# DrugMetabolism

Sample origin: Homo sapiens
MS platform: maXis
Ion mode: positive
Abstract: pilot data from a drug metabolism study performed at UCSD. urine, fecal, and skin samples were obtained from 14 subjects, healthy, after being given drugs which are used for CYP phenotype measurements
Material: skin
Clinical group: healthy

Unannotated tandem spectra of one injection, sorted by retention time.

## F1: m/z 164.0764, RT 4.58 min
Peak|m/z|Relative
1|105.029|999
2|164.077|470
3|106.033|107

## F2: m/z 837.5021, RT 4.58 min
Peak|m/z|Relative
1|837.500|999
2|835.521|160
3|835.019|137
4|133.083|55
5|834.489|36
6|177.111|34
7|291.233|24
8|89.054|23
9|221.140|17
10|247.204|13

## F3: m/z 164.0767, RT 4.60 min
Peak|m/z|Relative
1|105.029|999
2|164.077|401
3|106.032|92

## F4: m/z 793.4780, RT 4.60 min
Peak|m/z|Relative
1|793.473|999
2|790.993|155
3|791.496|130
4|133.083|68
5|790.465|43
6|177.109|42
7|89.055|38
8|291.230|32
9|247.207|25
10|221.138|25

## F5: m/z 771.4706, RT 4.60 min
Peak|m/z|Relative
1|771.460|999
2|768.978|138
3|769.481|118
4|133.083|99
5|177.110|89
6|89.054|57
7|291.231|55
8|768.451|43
9|221.138|33
10|247.205|32

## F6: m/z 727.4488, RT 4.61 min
Peak|m/z|Relative
1|724.953|999
2|725.456|841
3|177.110|741
4|133.083|679
5|221.137|445
6|291.231|412
7|89.055|330
8|243.150|302
9|199.124|260
10|724.427|256

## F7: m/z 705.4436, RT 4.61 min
Peak|m/z|Relative
1|365.136|999
2|366.140|202

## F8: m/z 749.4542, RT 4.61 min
Peak|m/z|Relative
1|749.447|999
2|746.968|129
3|747.470|114
4|133.083|67
5|177.109|53
6|746.435|32
7|89.055|30
8|291.233|29
9|247.204|19
10|199.123|19

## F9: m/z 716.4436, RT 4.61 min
Peak|m/z|Relative
1|133.084|999
2|177.109|787
3|89.056|522
4|291.233|508
5|188.102|493
6|713.407|490
7|254.143|471
8|166.090|421
9|311.202|409
10|247.206|399

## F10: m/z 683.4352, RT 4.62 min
Peak|m/z|Relative
1|133.083|999
2|177.111|861
3|680.928|747
4|89.055|576
5|681.431|495
6|291.230|491
7|365.138|463
8|221.137|387
9|199.123|354
10|366.138|341

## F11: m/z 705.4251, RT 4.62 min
Peak|m/z|Relative
1|365.136|999
2|705.422|998
3|366.140|186
4|702.941|169
5|703.443|112
6|133.083|50
7|177.111|43
8|221.137|42
9|291.232|28
10|89.055|24

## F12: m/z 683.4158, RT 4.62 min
Peak|m/z|Relative
1|683.408|999
2|680.928|79
3|133.083|61
4|681.431|58
5|177.110|51
6|221.138|38
7|89.055|36
8|680.400|33
9|291.231|28
10|155.096|22

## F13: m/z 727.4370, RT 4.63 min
Peak|m/z|Relative
1|727.435|999
2|724.957|112
3|725.452|107
4|133.081|40
5|177.110|38
6|89.055|28
7|221.138|25
8|291.230|22
9|247.204|21
10|724.424|19

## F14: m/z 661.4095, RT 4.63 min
Peak|m/z|Relative
1|659.417|999
2|133.084|968
3|658.913|884
4|89.055|765
5|177.110|753
6|365.134|609
7|221.136|504
8|658.387|408
9|291.232|343
10|265.165|291

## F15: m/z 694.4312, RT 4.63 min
Peak|m/z|Relative
1|133.083|999
2|691.899|921
3|691.397|833
4|291.231|716
5|89.055|666
6|232.129|623
7|177.111|476
8|188.103|442
9|144.075|398
10|221.140|389

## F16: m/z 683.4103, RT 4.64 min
Peak|m/z|Relative
1|683.408|999
2|680.928|81
3|681.432|71
4|133.082|44
5|177.111|33
6|291.232|27
7|221.136|27
8|680.400|26
9|89.055|22
10|366.142|21

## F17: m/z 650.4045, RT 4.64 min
Peak|m/z|Relative
1|133.084|999
2|337.103|876
3|647.374|640
4|647.872|423
5|291.229|412
6|89.055|409
7|177.111|388
8|188.101|379
9|166.087|282
10|232.129|243

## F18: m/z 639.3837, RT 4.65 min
Peak|m/z|Relative
1|639.382|999
2|636.902|81
3|637.403|52
4|133.082|43
5|636.371|33
6|221.136|31
7|177.110|30
8|89.055|25
9|291.232|22
10|247.205|22

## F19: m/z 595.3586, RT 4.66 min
Peak|m/z|Relative
1|595.356|999
2|133.083|53
3|593.374|43
4|592.875|43
5|177.110|33
6|592.350|31
7|89.055|29
8|221.138|25
9|124.076|21
10|199.124|19

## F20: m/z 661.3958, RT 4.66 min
Peak|m/z|Relative
1|661.395|999
2|659.420|70
3|658.917|68
4|133.083|50
5|89.054|33
6|177.110|28
7|291.230|25
8|658.383|21
9|365.138|17
10|85.095|15

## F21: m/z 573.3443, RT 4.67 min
Peak|m/z|Relative
1|573.343|999
2|133.083|71
3|570.858|59
4|89.054|52
5|177.110|48
6|570.331|45
7|571.364|43
8|221.137|30
9|247.204|20
10|562.851|20

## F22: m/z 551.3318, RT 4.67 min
Peak|m/z|Relative
1|551.330|999
2|133.082|67
3|177.111|53
4|89.055|43
5|549.353|40
6|548.321|37
7|540.341|28
8|221.136|23
9|291.234|22
10|548.829|21

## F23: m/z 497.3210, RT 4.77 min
Peak|m/z|Relative
1|497.320|999
2|133.083|77
3|89.055|66
4|177.113|36
5|495.390|35
6|327.197|26
7|494.821|24
8|494.314|22
9|495.312|21
10|155.098|20

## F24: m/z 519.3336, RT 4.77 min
Peak|m/z|Relative
1|517.371|999
2|519.333|558
3|133.083|38
4|177.112|20

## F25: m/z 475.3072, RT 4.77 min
Peak|m/z|Relative
1|473.345|999
2|475.307|564
3|472.298|24
4|133.082|21

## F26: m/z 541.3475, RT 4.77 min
Peak|m/z|Relative
1|541.346|999
2|133.083|61
3|89.054|51
4|177.110|40
5|538.845|24
6|221.137|21
7|85.094|20
8|539.363|17
9|539.419|17
10|530.349|17

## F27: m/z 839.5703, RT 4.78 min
Peak|m/z|Relative
1|839.570|999
2|835.613|22
3|836.630|7
4|837.559|6

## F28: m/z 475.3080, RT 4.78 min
Peak|m/z|Relative
1|473.345|999
2|475.307|782
3|133.084|37
4|89.054|27
5|472.299|26
6|472.797|21

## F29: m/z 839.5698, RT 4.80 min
Peak|m/z|Relative
1|839.569|999
2|835.615|19
3|836.622|14

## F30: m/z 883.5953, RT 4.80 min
Peak|m/z|Relative
1|883.596|999
2|880.644|14
3|879.642|13
4|133.082|10

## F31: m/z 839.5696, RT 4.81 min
Peak|m/z|Relative
1|839.570|999
2|835.613|15
3|836.621|12

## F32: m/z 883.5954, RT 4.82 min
Peak|m/z|Relative
1|883.596|999
2|879.642|12
3|880.647|9

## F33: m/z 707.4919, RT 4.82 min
Peak|m/z|Relative
1|707.492|999
2|704.542|6

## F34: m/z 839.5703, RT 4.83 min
Peak|m/z|Relative
1|839.570|999
2|835.619|12
3|836.619|11
4|837.548|6

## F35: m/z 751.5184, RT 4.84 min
Peak|m/z|Relative
1|751.518|999

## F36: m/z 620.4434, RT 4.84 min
Peak|m/z|Relative
1|620.442|999
2|540.007|33

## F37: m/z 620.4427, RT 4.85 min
Peak|m/z|Relative
1|620.443|999
2|540.006|25

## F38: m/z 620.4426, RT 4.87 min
Peak|m/z|Relative
1|620.443|999
2|540.005|20

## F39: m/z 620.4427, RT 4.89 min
Peak|m/z|Relative
1|620.442|999
2|540.007|29

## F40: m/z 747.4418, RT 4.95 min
Peak|m/z|Relative
1|445.233|999
2|446.236|292
3|447.240|34
4|389.172|33

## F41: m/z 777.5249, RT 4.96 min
Peak|m/z|Relative
1|445.234|999
2|355.283|749
3|446.237|196
4|356.286|180
5|389.168|36
6|447.241|35

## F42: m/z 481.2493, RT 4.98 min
Peak|m/z|Relative
1|481.249|999
2|351.114|976
3|369.124|286
4|352.116|252
5|323.117|209
6|465.381|80
7|283.176|55
8|324.121|54
9|133.082|44
10|370.125|40

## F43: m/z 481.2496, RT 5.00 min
Peak|m/z|Relative
1|481.248|999
2|351.112|795
3|352.116|278
4|369.124|254
5|323.119|217
6|465.382|148
7|283.176|109
8|461.324|83
9|370.128|63
10|89.055|62

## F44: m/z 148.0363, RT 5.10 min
Peak|m/z|Relative
1|148.036|999
2|120.041|135
3|123.961|58
4|105.029|52
5|95.048|39
6|130.048|22

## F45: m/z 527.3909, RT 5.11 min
Peak|m/z|Relative
1|527.393|999
2|509.406|137
3|89.053|121
4|329.206|88
5|221.136|72
6|313.213|72
7|327.201|70
8|524.350|64
9|525.368|58
10|177.110|55

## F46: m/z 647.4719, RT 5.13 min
Peak|m/z|Relative
1|647.470|999
2|337.105|614
3|645.446|122
4|338.109|93
5|644.442|75
6|585.397|36
7|645.346|34
8|293.203|29
9|371.258|26
10|499.354|24

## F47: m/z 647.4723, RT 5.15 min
Peak|m/z|Relative
1|647.469|999
2|337.107|413
3|338.103|59
4|645.390|33
5|645.453|28
6|645.489|28
7|337.157|26
8|495.390|25
9|217.102|24
10|644.443|21

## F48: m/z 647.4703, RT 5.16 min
Peak|m/z|Relative
1|647.469|999
2|337.107|403
3|645.448|56
4|338.113|47
5|644.449|29
6|195.098|28
7|356.286|22
8|645.334|18
9|352.079|17
10|393.206|16

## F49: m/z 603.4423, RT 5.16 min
Peak|m/z|Relative
1|603.443|999
2|601.424|58
3|601.361|34
4|600.410|24
5|583.479|17
6|601.299|17
7|261.106|16
8|366.137|16
9|488.287|15
10|329.160|14

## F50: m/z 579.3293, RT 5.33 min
Peak|m/z|Relative
1|262.994|999
2|579.335|856
3|505.256|586
4|319.058|570
5|449.196|554
6|180.987|405
7|375.117|377
8|523.269|270
9|234.998|253
10|577.369|250

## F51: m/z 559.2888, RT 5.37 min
Peak|m/z|Relative
1|559.289|999
2|557.406|41
3|556.389|31
4|557.349|23
5|108.082|18
6|175.129|13
7|555.864|13
8|556.327|12
9|479.398|12
10|557.292|9

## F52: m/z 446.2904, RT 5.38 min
Peak|m/z|Relative
1|194.043|999
2|308.149|833
3|176.033|183
4|309.151|126
5|446.291|118
6|262.143|103
7|195.046|79
8|290.139|54
9|148.037|43
10|164.069|35

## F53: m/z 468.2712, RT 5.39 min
Peak|m/z|Relative
1|468.270|999
2|330.130|859
3|216.025|303
4|423.331|162
5|193.079|140
6|154.123|81
7|466.217|77
8|233.230|71
9|111.076|68
10|82.936|64

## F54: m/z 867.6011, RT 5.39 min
Peak|m/z|Relative
1|867.600|999
2|551.319|25
3|864.646|25
4|863.632|21
5|559.298|18
6|864.606|15
7|863.566|14
8|553.332|13
9|865.651|13
10|864.572|12

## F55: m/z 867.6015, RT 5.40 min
Peak|m/z|Relative
1|867.602|999
2|551.315|67
3|298.108|54
4|280.092|43
5|864.598|25
6|436.255|23
7|552.326|20
8|497.359|19
9|865.599|17
10|863.567|16

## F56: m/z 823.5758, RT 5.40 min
Peak|m/z|Relative
1|823.575|999
2|819.563|15
3|513.360|14
4|481.367|10
5|819.469|9
6|820.583|9
7|821.600|9
8|803.609|8
9|337.105|8
10|511.277|7

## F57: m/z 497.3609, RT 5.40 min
Peak|m/z|Relative
1|497.360|999
2|458.229|205
3|381.276|103
4|495.343|80
5|320.085|55
6|459.236|47
7|382.287|38
8|280.102|32
9|298.107|27
10|423.283|25

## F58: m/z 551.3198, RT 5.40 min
Peak|m/z|Relative
1|551.318|999
2|549.364|121
3|549.303|98
4|477.244|41
5|195.147|39
6|548.387|39
7|257.063|34
8|296.337|34
9|210.115|31
10|495.251|31

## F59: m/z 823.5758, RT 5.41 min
Peak|m/z|Relative
1|823.574|999
2|365.134|26
3|819.612|20
4|821.543|19
5|819.561|18
6|511.339|18
7|820.530|17
8|820.616|17
9|514.359|15
10|498.355|13

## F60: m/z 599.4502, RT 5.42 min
Peak|m/z|Relative
1|599.450|999
2|215.145|37
3|597.354|33
4|597.327|32
5|597.407|29
6|244.163|26
7|138.048|26
8|81.024|25
9|99.079|23
10|447.303|22

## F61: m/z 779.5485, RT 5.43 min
Peak|m/z|Relative
1|779.549|999
2|776.550|19
3|775.558|19
4|777.550|14
5|775.507|13
6|347.253|11
7|777.451|8
8|337.093|8
9|337.112|7
10|247.827|6

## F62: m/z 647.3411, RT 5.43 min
Peak|m/z|Relative
1|647.341|999
2|337.104|235
3|527.390|41
4|338.104|31
5|644.471|26
6|645.410|24
7|645.445|15
8|567.450|14
9|133.081|14
10|233.182|13

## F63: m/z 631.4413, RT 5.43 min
Peak|m/z|Relative
1|631.439|999
2|629.443|55
3|166.125|22
4|628.472|19
5|283.248|18
6|616.475|18
7|615.464|16
8|628.427|16
9|101.089|16
10|137.103|13

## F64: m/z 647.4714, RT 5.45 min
Peak|m/z|Relative
1|647.470|999
2|337.105|50
3|645.432|10
4|527.390|8
5|644.526|8
6|644.427|6
7|567.461|5

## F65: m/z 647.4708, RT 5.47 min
Peak|m/z|Relative
1|647.470|999
2|337.105|82
3|338.108|13
4|645.452|10
5|527.391|10
6|133.084|7
7|645.402|5

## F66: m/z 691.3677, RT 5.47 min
Peak|m/z|Relative
1|691.368|999
2|689.490|36
3|571.420|26
4|688.500|25
5|687.496|21
6|133.083|18
7|572.415|17
8|365.136|13
9|688.404|12
10|413.242|11

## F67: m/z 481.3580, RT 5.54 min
Peak|m/z|Relative
1|481.363|999
2|479.348|93
3|133.084|15
4|319.305|11
5|337.109|10
6|339.287|10
7|351.111|9
8|407.288|9
9|118.083|9
10|407.249|8

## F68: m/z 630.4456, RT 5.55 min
Peak|m/z|Relative
1|117.087|999
2|186.122|753
3|233.178|599
4|215.144|511
5|447.296|423
6|166.123|330
7|628.467|307
8|175.137|302
9|627.431|297
10|244.167|283

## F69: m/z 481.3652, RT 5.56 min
Peak|m/z|Relative
1|481.365|999
2|479.352|126
3|479.240|16
4|464.378|11
5|478.348|10
6|119.078|7
7|221.145|7
8|393.351|6
9|191.067|6
10|313.247|6

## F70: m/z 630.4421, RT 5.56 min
Peak|m/z|Relative
1|186.121|999
2|175.128|513
3|117.086|462
4|627.431|388
5|215.143|286
6|389.256|242
7|233.175|239
8|331.231|230
9|244.165|218
10|264.185|200

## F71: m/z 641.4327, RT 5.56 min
Peak|m/z|Relative
1|641.439|999
2|166.124|77
3|639.469|62
4|639.927|56
5|637.910|54
6|157.098|48
7|186.125|43
8|639.745|43
9|391.310|41
10|441.250|40

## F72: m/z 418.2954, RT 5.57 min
Peak|m/z|Relative
1|236.128|999
2|138.052|959
3|280.155|507
4|120.041|397
5|218.115|340
6|125.095|222
7|262.143|219
8|237.129|195
9|180.064|158
10|276.194|140

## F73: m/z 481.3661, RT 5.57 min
Peak|m/z|Relative
1|481.364|999
2|479.348|219
3|339.296|30
4|353.205|16
5|393.696|15
6|271.266|14
7|423.357|14
8|209.186|14
9|344.105|14
10|99.046|13

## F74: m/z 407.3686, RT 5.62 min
Peak|m/z|Relative
1|407.369|999
2|270.069|238
3|365.190|182
4|109.100|167
5|149.133|165
6|367.186|139
7|255.210|136
8|121.098|133
9|133.096|128
10|252.063|125

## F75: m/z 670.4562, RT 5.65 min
Peak|m/z|Relative
1|670.455|999
2|667.791|219
3|667.497|179
4|668.120|157
5|668.505|100
6|668.463|66
7|668.705|56
8|668.796|56
9|287.846|47
10|387.247|44

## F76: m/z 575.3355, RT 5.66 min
Peak|m/z|Relative
1|573.433|999
2|575.335|213
3|235.073|77
4|239.123|47
5|572.441|42
6|213.089|36
7|363.253|31
8|337.104|29
9|365.133|20

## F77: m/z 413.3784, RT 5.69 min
Peak|m/z|Relative
1|395.368|999
2|413.383|986
3|411.310|539
4|396.372|295
5|173.131|238
6|275.273|193
7|159.096|138
8|411.364|135
9|161.130|115
10|213.169|115

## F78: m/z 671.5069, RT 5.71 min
Peak|m/z|Relative
1|671.508|999
2|669.451|285
3|669.947|128
4|668.124|58
5|667.803|38
6|668.458|37
7|331.239|24
8|669.131|18
9|667.455|17
10|273.186|17

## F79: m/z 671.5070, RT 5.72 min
Peak|m/z|Relative
1|671.506|999
2|669.451|180
3|669.953|133
4|668.114|93
5|667.783|78
6|365.141|31
7|668.467|29
8|668.525|27
9|668.796|26
10|115.069|19

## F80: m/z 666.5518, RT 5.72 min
Peak|m/z|Relative
1|145.120|999
2|663.475|439
3|664.455|383
4|217.178|315
5|173.082|188
6|337.102|188
7|225.115|163
8|289.236|159
9|649.531|156
10|146.125|138

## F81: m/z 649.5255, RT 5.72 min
Peak|m/z|Relative
1|337.104|999
2|338.109|192
3|145.120|105
4|108.082|94
5|117.088|76
6|233.177|59
7|175.131|54
8|339.115|49
9|157.117|34
10|137.104|32

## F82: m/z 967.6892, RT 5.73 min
Peak|m/z|Relative
1|967.690|999
2|115.110|25
3|513.363|18
4|233.189|18
5|964.612|15
6|117.087|14
7|506.356|14
8|965.681|13
9|964.680|13
10|965.601|13

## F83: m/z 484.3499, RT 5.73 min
Peak|m/z|Relative
1|481.366|999
2|482.368|572
3|173.149|197
4|115.111|139
5|81.026|106
6|328.193|104
7|115.070|85
8|185.133|81
9|278.132|77
10|116.113|73

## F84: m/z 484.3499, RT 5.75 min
Peak|m/z|Relative
1|481.365|999
2|482.363|398
3|345.180|227
4|274.143|107
5|344.169|94
6|231.193|88
7|115.106|70
8|173.152|50
9|481.263|49
10|288.161|48

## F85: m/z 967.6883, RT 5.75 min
Peak|m/z|Relative
1|967.690|999
2|481.368|84
3|965.667|42
4|479.349|35
5|101.090|35
6|233.173|32
7|963.745|28
8|463.780|24
9|477.233|24
10|389.286|20

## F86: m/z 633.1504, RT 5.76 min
Peak|m/z|Relative
1|633.153|999
2|117.088|245
3|630.460|245
4|631.431|206
5|371.105|201
6|108.080|182
7|175.133|182
8|357.068|139
9|372.101|95
10|223.055|90

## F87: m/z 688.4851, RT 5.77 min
Peak|m/z|Relative
1|186.124|999
2|117.089|454
3|273.190|416
4|101.092|367
5|685.492|314
6|685.472|284
7|447.287|280
8|157.120|261
9|233.178|254
10|563.369|212

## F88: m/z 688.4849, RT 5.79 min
Peak|m/z|Relative
1|686.450|999
2|117.087|933
3|186.123|848
4|244.165|672
5|273.179|562
6|302.207|521
7|175.129|485
8|679.469|389
9|686.949|389
10|389.252|371

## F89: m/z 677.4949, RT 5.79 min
Peak|m/z|Relative
1|365.135|999
2|337.106|397
3|233.173|292
4|108.083|230
5|175.130|213
6|117.087|208
7|137.103|155
8|204.153|142
9|366.139|124
10|338.105|93

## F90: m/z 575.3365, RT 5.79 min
Peak|m/z|Relative
1|575.333|999
2|451.209|296
3|572.424|265
4|377.209|155
5|285.145|146
6|573.409|141
7|537.319|95
8|378.212|91
9|254.089|90
10|515.337|79

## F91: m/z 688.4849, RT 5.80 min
Peak|m/z|Relative
1|686.450|999
2|686.951|765
3|186.122|474
4|244.167|269
5|117.088|241
6|215.145|227
7|101.091|212
8|505.330|198
9|157.101|190
10|447.292|174

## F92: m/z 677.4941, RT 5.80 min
Peak|m/z|Relative
1|365.136|999
2|337.106|518
3|204.152|404
4|175.130|299
5|366.141|249
6|233.174|219
7|291.216|184
8|117.088|159
9|166.126|130
10|108.081|129

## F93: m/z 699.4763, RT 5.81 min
Peak|m/z|Relative
1|699.478|999
2|186.121|49
3|696.448|46
4|697.500|39
5|697.567|37
6|697.002|32
7|117.090|31
8|697.471|30
9|688.993|27
10|697.393|25

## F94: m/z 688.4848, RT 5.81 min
Peak|m/z|Relative
1|686.448|999
2|686.951|895
3|186.121|558
4|273.187|389
5|215.144|243
6|175.130|206
7|244.165|200
8|115.071|199
9|447.289|198
10|101.092|195

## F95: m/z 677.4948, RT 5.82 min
Peak|m/z|Relative
1|365.137|999
2|337.104|418
3|175.131|280
4|137.103|231
5|366.136|228
6|117.087|202
7|108.083|168
8|233.177|164
9|166.125|107
10|115.070|103

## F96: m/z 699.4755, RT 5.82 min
Peak|m/z|Relative
1|699.477|999
2|337.108|93
3|697.502|68
4|697.001|35
5|338.099|29
6|273.180|27
7|447.293|25
8|173.115|25
9|302.209|23
10|648.586|22

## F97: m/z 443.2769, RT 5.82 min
Peak|m/z|Relative
1|441.375|999
2|443.277|843
3|423.368|247
4|217.197|138
5|147.115|97
6|193.157|73
7|189.166|71
8|264.162|69
9|95.081|62
10|175.147|62

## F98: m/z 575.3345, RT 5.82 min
Peak|m/z|Relative
1|575.334|999
2|451.207|149
3|377.213|148
4|572.424|90
5|452.211|81
6|365.139|80
7|253.083|73
8|261.111|72
9|572.034|64
10|378.219|62

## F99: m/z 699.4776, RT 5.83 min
Peak|m/z|Relative
1|699.476|999
2|697.497|96
3|697.572|40
4|697.440|39
5|273.185|33
6|337.107|28
7|505.301|27
8|697.883|26
9|697.970|23
10|696.999|22

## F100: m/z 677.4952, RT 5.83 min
Peak|m/z|Relative
1|365.134|999
2|337.106|644
3|366.139|234
4|175.132|206
5|233.176|145
6|117.086|140
7|108.081|128
8|166.123|112
9|137.103|111
10|115.072|94

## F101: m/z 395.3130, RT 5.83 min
Peak|m/z|Relative
1|395.313|999
2|393.213|101
3|145.099|48
4|337.101|48
5|255.215|46
6|215.175|40
7|176.147|39
8|147.115|38
9|149.132|34
10|89.048|32

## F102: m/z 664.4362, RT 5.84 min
Peak|m/z|Relative
1|664.439|999
2|662.437|217
3|661.961|88
4|661.446|69
5|81.029|50
6|644.825|46
7|496.273|44
8|188.101|41
9|466.308|41
10|131.020|39

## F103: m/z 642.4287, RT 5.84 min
Peak|m/z|Relative
1|642.423|999
2|175.133|194
3|117.087|142
4|108.083|127
5|166.127|92
6|137.104|81
7|89.051|71
8|157.115|71
9|639.418|64
10|99.075|56

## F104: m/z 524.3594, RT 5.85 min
Peak|m/z|Relative
1|524.363|999
2|522.599|195
3|522.370|32
4|401.191|24
5|278.832|22
6|117.088|21
7|521.411|19
8|209.116|18
9|175.150|18
10|455.336|18

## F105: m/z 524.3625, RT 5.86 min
Peak|m/z|Relative
1|524.362|999
2|522.600|185
3|231.197|41
4|521.414|36
5|219.216|28
6|521.847|25
7|520.106|24
8|272.196|24
9|522.501|24
10|295.223|23

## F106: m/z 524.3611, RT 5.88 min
Peak|m/z|Relative
1|524.363|999
2|522.593|338
3|228.151|28
4|337.210|27
5|386.152|26
6|403.162|26
7|243.178|25
8|339.137|25
9|467.081|23
10|226.036|22

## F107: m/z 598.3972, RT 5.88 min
Peak|m/z|Relative
1|598.400|999
2|596.436|97
3|595.503|79
4|336.257|75
5|133.081|68
6|311.259|65
7|433.314|65
8|515.383|65
9|188.104|64
10|595.392|60

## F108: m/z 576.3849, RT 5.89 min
Peak|m/z|Relative
1|576.384|999
2|365.137|137
3|337.109|107
4|574.351|95
5|166.087|75
6|277.229|65
7|329.307|63
8|295.224|59
9|573.393|57
10|267.155|54

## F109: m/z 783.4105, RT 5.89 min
Peak|m/z|Relative
1|469.294|999
2|337.108|867
3|470.296|215
4|413.268|92
5|338.107|89
6|175.131|88
7|781.605|75
8|438.284|71
9|469.349|67
10|195.097|62

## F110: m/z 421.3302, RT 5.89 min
Peak|m/z|Relative
1|421.328|999
2|215.184|167
3|205.196|130
4|109.095|127
5|193.083|127
6|207.172|127
7|191.177|112
8|335.260|107
9|250.094|101
10|419.309|101

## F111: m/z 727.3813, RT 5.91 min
Peak|m/z|Relative
1|337.105|999
2|338.109|190
3|725.471|51
4|166.126|50
5|724.461|48
6|724.531|34
7|447.292|33
8|724.962|32
9|233.177|28
10|339.110|27

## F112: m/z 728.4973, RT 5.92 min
Peak|m/z|Relative
1|728.496|999
2|337.104|688
3|338.103|120
4|724.466|52
5|725.559|49
6|726.014|43
7|726.555|43
8|108.082|39
9|725.476|39
10|621.419|36

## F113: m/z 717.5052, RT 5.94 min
Peak|m/z|Relative
1|244.164|999
2|186.123|905
3|117.088|779
4|233.173|545
5|215.145|540
6|273.186|538
7|505.334|482
8|175.132|469
9|679.464|467
10|389.260|385

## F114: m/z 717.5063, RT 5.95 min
Peak|m/z|Relative
1|186.122|999
2|244.166|958
3|505.331|824
4|273.184|747
5|302.208|629
6|447.291|621
7|215.144|619
8|563.370|585
9|175.131|578
10|157.099|537

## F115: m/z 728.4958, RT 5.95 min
Peak|m/z|Relative
1|728.495|999
2|726.027|42
3|137.107|33
4|175.132|30
5|273.185|30
6|725.484|30
7|233.175|28
8|115.071|27
9|117.086|25
10|337.102|24

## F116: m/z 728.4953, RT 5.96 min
Peak|m/z|Relative
1|728.498|999
2|117.086|61
3|726.483|53
4|726.023|49
5|337.111|44
6|254.181|44
7|108.082|39
8|195.153|37
9|224.168|31
10|725.833|30

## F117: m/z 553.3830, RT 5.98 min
Peak|m/z|Relative
1|553.382|999
2|550.627|786
3|551.629|316
4|471.366|51
5|472.371|33
6|298.352|29
7|551.401|29
8|550.548|20
9|551.559|20
10|404.045|19

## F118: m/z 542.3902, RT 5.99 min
Peak|m/z|Relative
1|173.152|999
2|185.132|565
3|231.196|543
4|81.027|540
5|115.108|509
6|214.159|484
7|542.388|307
8|404.248|258
9|272.193|217
10|371.242|217
